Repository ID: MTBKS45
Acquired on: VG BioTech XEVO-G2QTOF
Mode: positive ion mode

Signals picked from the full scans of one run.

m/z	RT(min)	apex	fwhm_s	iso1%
525.199	5.48	1.1e3	2	-
543.211	5.49	1.2e3	5	17
89.507	5.56	8.8e2	1	-
128.952	5.60	1.1e3	9	-
647.275	5.69	1.0e3	3	39
128.952	5.85	1.1e3	17	-
89.507	5.85	1.0e3	5	-
615.249	5.85	1.2e3	2	-
141.959	5.99	1.1e3	6	10
130.967	6.17	1.7e3	100	-
186.957	6.21	2.2e3	171	-
112.019	6.28	1.8e3	42	-
111.523	6.32	8.5e2	1	-
169.978	6.34	8.5e2	7	-
89.507	6.35	1.2e3	3	-
141.959	6.48	1.0e3	7	-
169.978	6.48	9.6e2	1	-
110.021	6.62	2.9e3	209	-
227.126	6.66	1.1e3	4	18
227.128	6.68	9.1e2	2	-
184.986	6.68	9.2e2	18	17
184.987	6.79	8.5e2	6	-
182.986	6.83	1.1e3	7	-
89.507	6.84	9.4e2	5	-
184.987	6.86	9.1e2	9	-
111.523	6.89	9.3e2	0	-
90.506	7.01	8.5e2	3	-
228.197	7.06	9.5e2	5	-
228.197	7.08	1.0e3	4	-
89.506	7.12	9.2e2	2	-
90.504	7.21	8.4e2	1	-
182.986	7.22	9.0e2	9	-
89.507	7.23	9.5e2	4	-
111.522	7.23	8.5e2	1	-
89.506	7.26	9.7e2	1	-
184.987	7.27	1.1e3	16	-
90.507	7.33	9.0e2	2	-
111.522	7.42	1.1e3	5	-
228.271	7.44	8.5e2	4	-
130.968	7.52	1.2e3	22	-
184.986	7.52	1.1e3	22	-
182.986	7.59	1.0e3	6	-
90.507	7.64	1.0e3	4	-
149.024	7.74	3.6e3	6	12
177.055	7.74	3.0e3	7	-
89.507	7.75	9.6e2	7	-
90.507	7.95	1.1e3	8	-
186.957	7.96	1.6e3	17	-
112.518	8.07	8.5e2	1	-
112.519	8.20	9.1e2	1	-
113.018	8.43	9.1e2	2	-
139.989	8.49	1.2e3	17	-
90.506	8.54	1.2e3	2	-
113.018	8.78	9.7e2	5	-
476.279	8.91	8.6e2	3	32
519.328	8.94	1.1e3	3	-
518.324	8.95	3.7e3	4	-
186.982	9.06	8.5e2	7	-
90.509	9.14	1.1e3	1	-
186.982	9.29	8.4e2	3	-
91.506	9.35	8.7e2	6	-
520.342	9.39	1.1e3	3	-
200.202	9.41	2.1e3	4	16
89.506	9.42	8.7e2	1	-
91.505	9.44	1.0e3	2	-
478.284	9.57	9.6e2	1	-
478.295	9.57	9.7e2	2	-
520.341	9.60	2.7e3	3	-
90.508	9.63	1.4e3	1	-
90.500	9.71	1.0e3	1	-
90.501	9.78	8.6e2	1	-
186.982	9.82	8.9e2	14	-
223.992	9.94	8.7e2	1	-
223.990	9.98	8.4e2	8	-
158.962	9.99	9.3e2	9	-
284.912	10.02	1.1e3	3	-
140.996	10.02	8.9e2	10	-
454.293	10.09	4.6e3	3	27
91.505	10.11	1.1e3	8	-
496.341	10.12	9.0e3	3	-
497.343	10.13	2.7e3	2	-
297.148	10.13	8.3e2	1	29
277.181	10.15	8.4e2	2	-
91.506	10.16	9.0e2	1	-
284.913	10.18	8.8e2	3	-
281.174	10.22	3.8e3	3	-
129.056	10.22	4.4e3	2	-
111.045	10.22	2.6e3	2	-
101.061	10.22	1.3e3	2	-
259.192	10.22	3.3e3	2	18
300.075	10.22	1.1e3	2	-
185.118	10.23	2.3e3	3	12
112.520	10.27	1.4e3	7	-
186.982	10.27	1.4e3	20	-
91.505	10.27	1.3e3	2	-
90.507	10.32	2.5e3	13	-
284.912	10.41	9.3e2	13	-
149.024	10.41	5.2e3	3	13
279.158	10.41	8.9e2	2	-
205.088	10.41	8.5e2	2	-
